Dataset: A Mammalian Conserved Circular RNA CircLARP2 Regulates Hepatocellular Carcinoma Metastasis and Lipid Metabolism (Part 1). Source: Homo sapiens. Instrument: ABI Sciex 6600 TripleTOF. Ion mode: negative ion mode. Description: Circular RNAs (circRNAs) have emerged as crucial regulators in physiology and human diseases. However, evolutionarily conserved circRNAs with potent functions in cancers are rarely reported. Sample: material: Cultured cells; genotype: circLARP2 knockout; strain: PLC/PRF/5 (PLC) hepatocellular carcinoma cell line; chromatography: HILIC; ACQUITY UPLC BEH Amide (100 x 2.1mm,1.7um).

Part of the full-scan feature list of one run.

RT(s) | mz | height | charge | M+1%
970 | 724.6848 | 2.9e5 | 1 | 49
970 | 714.6567 | 1.3e5 | 1 | 46
971 | 1381.9201 | 2.4e5 | 1 | 98
971 | 1543.9100 | 1.4e5 | 1 | 94
971 | 1465.8962 | 9.1e4 | 1 | 106
972 | 1471.9682 | 1.0e6 | 1 | 81
972 | 1475.9185 | 3.0e5 | 1 | 92
972 | 1539.9577 | 2.4e5 | 1 | 105
972 | 1495.9677 | 1.8e5 | 1 | 86
972 | 1470.9296 | 1.2e5 | - | -
972 | 694.6747 | 9.8e4 | 1 | 61
975 | 1433.9514 | 1.2e6 | 1 | 91
975 | 1501.9252 | 3.0e5 | 1 | 93
975 | 384.9366 | 2.8e5 | - | -
975 | 1149.8055 | 2.4e5 | 1 | 75
975 | 1569.9265 | 1.4e5 | 1 | 92
975 | 1491.9062 | 1.2e5 | 1 | 95
975 | 736.6853 | 1.2e5 | 1 | 51
975 | 1003.8009 | 1.1e5 | 1 | 68
975 | 1217.7929 | 9.9e4 | 1 | 63
976 | 1081.8176 | 6.1e5 | 1 | 66
976 | 1039.8464 | 5.4e5 | 1 | 77
976 | 1499.9991 | 4.0e5 | 1 | 80
976 | 1497.9855 | 2.1e5 | 1 | 79
976 | 306.9201 | 1.8e5 | - | -
976 | 452.9244 | 1.6e5 | - | -
976 | 1107.8325 | 1.4e5 | 1 | 68
976 | 953.8085 | 1.3e5 | 1 | 57
976 | 1518.9249 | 9.5e4 | 1 | 59
976 | 374.9078 | 9.2e4 | - | -
977 | 972.7681 | 1.2e5 | 1 | 71
978 | 1459.9693 | 3.5e5 | 1 | 94
978 | 1065.8623 | 1.6e5 | 1 | 74
978 | 1527.9546 | 9.9e4 | 1 | 100
980 | 1557.9290 | 3.1e5 | 1 | 81
980 | 1369.9204 | 1.9e5 | 1 | 83
980 | 1479.9090 | 1.5e5 | 1 | 145
980 | 777.6638 | 1.1e5 | 1 | 56
980 | 1625.9121 | 1.0e5 | 1 | 94
981 | 1395.9344 | 1.1e6 | 1 | 81
981 | 1347.9365 | 9.9e5 | 1 | 80
981 | 248.9736 | 9.4e5 | - | -
981 | 1551.9083 | 1.8e5 | 1 | 77
981 | 1321.9196 | 1.0e5 | 1 | 105
982 | 1506.9279 | 1.6e5 | - | -
982 | 1457.9138 | 1.2e5 | 1 | 82
982 | 699.4809 | 1.1e5 | 2 | 105
983 | 1489.9376 | 9.7e5 | 1 | 91
983 | 1483.9202 | 3.6e5 | 1 | 104
983 | 751.6482 | 1.8e5 | 1 | 45
983 | 1467.9413 | 1.1e5 | 1 | 74
984 | 862.6856 | 1.5e5 | 1 | 63
984 | 1466.0215 | 1.2e5 | - | -
985 | 820.7425 | 1.9e5 | 1 | 73
986 | 1477.0020 | 6.7e5 | - | -
986 | 846.7589 | 1.5e5 | 1 | 57
987 | 1524.9009 | 1.2e5 | 1 | 93
987 | 1465.9294 | 1.1e5 | - | -
988 | 1515.9542 | 8.4e5 | 1 | 84
988 | 1509.9362 | 4.3e5 | 1 | 79
988 | 1463.9195 | 2.3e5 | - | -
988 | 1493.9555 | 9.3e4 | 1 | 79
988 | 712.4891 | 9.2e4 | 2 | 95
989 | 1583.9418 | 2.2e5 | 1 | 77
989 | 708.6902 | 2.0e5 | 1 | 50
989 | 1577.9251 | 1.5e5 | 1 | 89
990 | 1535.9520 | 2.0e5 | 1 | 76
990 | 1027.8460 | 1.6e5 | 1 | 70
990 | 1512.9516 | 9.3e4 | - | -
991 | 1541.9707 | 4.3e5 | 1 | 89
991 | 1532.9373 | 1.8e5 | - | -
991 | 1609.9612 | 1.5e5 | 1 | 94
991 | 1053.8624 | 1.3e5 | 1 | 66
991 | 1016.8495 | 9.9e4 | - | -
991 | 1603.9364 | 9.3e4 | 1 | 71
992 | 245.9843 | 9.7e4 | - | -
992 | 1383.9353 | 9.5e4 | 1 | 81
993 | 1361.9530 | 3.4e5 | 1 | 84
995 | 1409.9508 | 4.3e5 | 1 | 84
996 | 1503.9427 | 4.2e5 | 1 | 94
996 | 1500.0013 | 3.2e5 | 1 | 83
996 | 401.0790 | 1.6e5 | - | -
996 | 304.9149 | 1.6e5 | - | -
996 | 1571.9435 | 1.6e5 | 1 | 92
996 | 1497.9374 | 1.5e5 | 1 | 108
996 | 1493.9246 | 1.1e5 | 1 | 91
997 | 1520.9414 | 1.4e5 | 1 | 70
997 | 1597.9598 | 1.1e5 | 1 | 77
997 | 1086.8345 | 1.0e5 | 1 | 56
998 | 1461.9822 | 1.2e6 | 1 | 83
998 | 316.9488 | 4.7e5 | 1 | 8
998 | 1529.9686 | 3.2e5 | 1 | 83
998 | 293.1767 | 2.9e5 | - | -
998 | 820.7430 | 2.7e5 | 1 | 56
998 | 384.9365 | 2.0e5 | - | -
998 | 306.9199 | 1.4e5 | - | -
998 | 220.1470 | 9.7e4 | - | -
998 | 446.9071 | 9.6e4 | - | -
999 | 248.9612 | 8.2e5 | 1 | 5
999 | 310.9319 | 3.9e5 | - | -
999 | 846.7588 | 2.8e5 | 1 | 68
999 | 378.9195 | 2.6e5 | - | -
999 | 822.7576 | 2.1e5 | 1 | 59
999 | 238.9322 | 1.3e5 | - | -
999 | 452.9242 | 1.3e5 | - | -
1000 | 848.7734 | 4.1e5 | 1 | 63
1000 | 838.7442 | 1.0e5 | 1 | 50
1001 | 1466.0202 | 5.3e5 | 1 | 90
1001 | 1491.9512 | 3.6e5 | 1 | 95
1001 | 1507.9372 | 1.6e5 | - | -
1001 | 1488.0034 | 1.3e5 | - | -
1002 | 1349.9531 | 2.6e5 | 1 | 76
1002 | 1586.9601 | 1.8e5 | 1 | 58
1002 | 1520.9789 | 1.1e5 | 1 | 55
1002 | 1505.0344 | 9.8e4 | - | -
1003 | 1517.9692 | 7.9e5 | 1 | 87
1003 | 1511.9518 | 3.2e5 | 1 | 104
1003 | 1119.9096 | 1.8e5 | 1 | 78
1003 | 1485.9415 | 1.7e5 | 1 | 102
1003 | 1579.9385 | 1.2e5 | 1 | 114
1003 | 1526.9162 | 1.2e5 | - | -
1004 | 1067.8771 | 8.5e5 | 1 | 66
1004 | 1093.8927 | 5.4e5 | 1 | 75
1004 | 1041.8608 | 3.8e5 | 1 | 64
1004 | 1465.9436 | 1.7e5 | - | -
1006 | 1508.9404 | 1.4e5 | - | -
1008 | 1537.9660 | 2.0e5 | 1 | 88
1008 | 1585.9579 | 2.0e5 | - | -
1008 | 1466.9429 | 1.2e5 | 1 | 73
1008 | 1553.9294 | 1.2e5 | 1 | 66
1008 | 1527.9182 | 1.0e5 | 1 | 92
1010 | 1543.9858 | 4.8e5 | 1 | 110
1010 | 1533.9471 | 1.5e5 | 1 | 132
1011 | 1502.0152 | 2.5e5 | 1 | 95
1011 | 1611.9742 | 1.6e5 | 1 | 87
1011 | 1560.9613 | 1.2e5 | - | -
1012 | 848.7745 | 2.3e5 | 1 | 75
1012 | 1411.9668 | 2.2e5 | 1 | 90
1012 | 232.9315 | 2.0e5 | - | -
1012 | 822.7588 | 1.7e5 | 1 | 59
1013 | 1389.9841 | 7.4e5 | 1 | 86
1013 | 779.6795 | 1.2e5 | 1 | 50
1014 | 1437.9821 | 5.1e5 | 1 | 87
1014 | 1107.9084 | 2.7e5 | 1 | 69
1015 | 1463.9982 | 1.1e6 | 1 | 84
1015 | 1081.8927 | 4.2e5 | 1 | 72
1015 | 1531.9839 | 2.4e5 | 1 | 104
1015 | 1055.8779 | 1.8e5 | 1 | 64
1015 | 1505.9593 | 1.1e5 | 1 | 87
1015 | 1599.9768 | 1.0e5 | 1 | 86
1015 | 1149.8799 | 9.5e4 | 1 | 73
1016 | 1468.0329 | 7.7e5 | 1 | 85
1016 | 1490.0199 | 1.6e5 | 1 | 87
1017 | 306.9200 | 2.1e5 | - | -
1017 | 452.9243 | 1.4e5 | - | -
1017 | 374.9076 | 9.1e4 | - | -
1020 | 1510.9551 | 1.3e5 | - | -
1021 | 1493.9681 | 3.9e5 | 1 | 98
1021 | 1536.9715 | 1.5e5 | - | -
1021 | 1561.9626 | 1.3e5 | 1 | 91
1021 | 1514.9809 | 1.2e5 | - | -
1022 | 848.7741 | 5.2e5 | 1 | 63
1022 | 1546.0011 | 4.2e5 | 1 | 104
1022 | 1519.9839 | 4.1e5 | 1 | 77
1022 | 1377.9827 | 3.5e5 | 1 | 78
1022 | 1613.9905 | 1.6e5 | 1 | 68
1022 | 1539.9834 | 1.5e5 | 1 | 91
1022 | 1587.9718 | 1.1e5 | 1 | 84
1024 | 727.5135 | 2.3e5 | 2 | 85
1024 | 1189.9116 | 2.2e5 | 1 | 85
1024 | 874.7898 | 2.0e5 | 1 | 70
1024 | 714.5052 | 1.4e5 | 2 | 75
1025 | 1482.0443 | 6.4e5 | 1 | 95
1025 | 1085.8783 | 1.3e5 | 1 | 84
1025 | 1035.8876 | 9.7e4 | 1 | 50
1026 | 1069.8928 | 1.1e6 | 1 | 70
1026 | 1163.8960 | 5.0e5 | 1 | 70
1027 | 1137.8796 | 2.3e5 | 1 | 76
1027 | 1231.8837 | 1.7e5 | 1 | 76
1027 | 1505.0342 | 1.2e5 | 1 | 58
1030 | 1418.0158 | 6.9e5 | 1 | 85
1030 | 1445.0352 | 6.5e5 | 1 | 48
1030 | 1470.0480 | 4.3e5 | 1 | 88
1031 | 238.9322 | 3.0e5 | - | -
1031 | 1467.0190 | 1.9e5 | - | -
1031 | 374.9078 | 1.7e5 | - | -
1031 | 299.9200 | 1.6e5 | - | -
1031 | 368.8908 | 1.3e5 | - | -
1031 | 439.8896 | 1.2e5 | - | -
1031 | 520.9119 | 1.1e5 | - | -
1031 | 1492.0372 | 1.0e5 | 1 | 97
1031 | 442.8955 | 9.8e4 | - | -
1032 | 310.9319 | 6.4e5 | 1 | 7
1032 | 384.9366 | 5.0e5 | 1 | 7
1032 | 378.9196 | 4.6e5 | - | -
1032 | 306.9201 | 3.5e5 | - | -
1032 | 452.9245 | 2.8e5 | - | -
1032 | 304.9150 | 2.1e5 | - | -
1032 | 446.9074 | 1.8e5 | - | -
1032 | 300.9031 | 1.5e5 | - | -
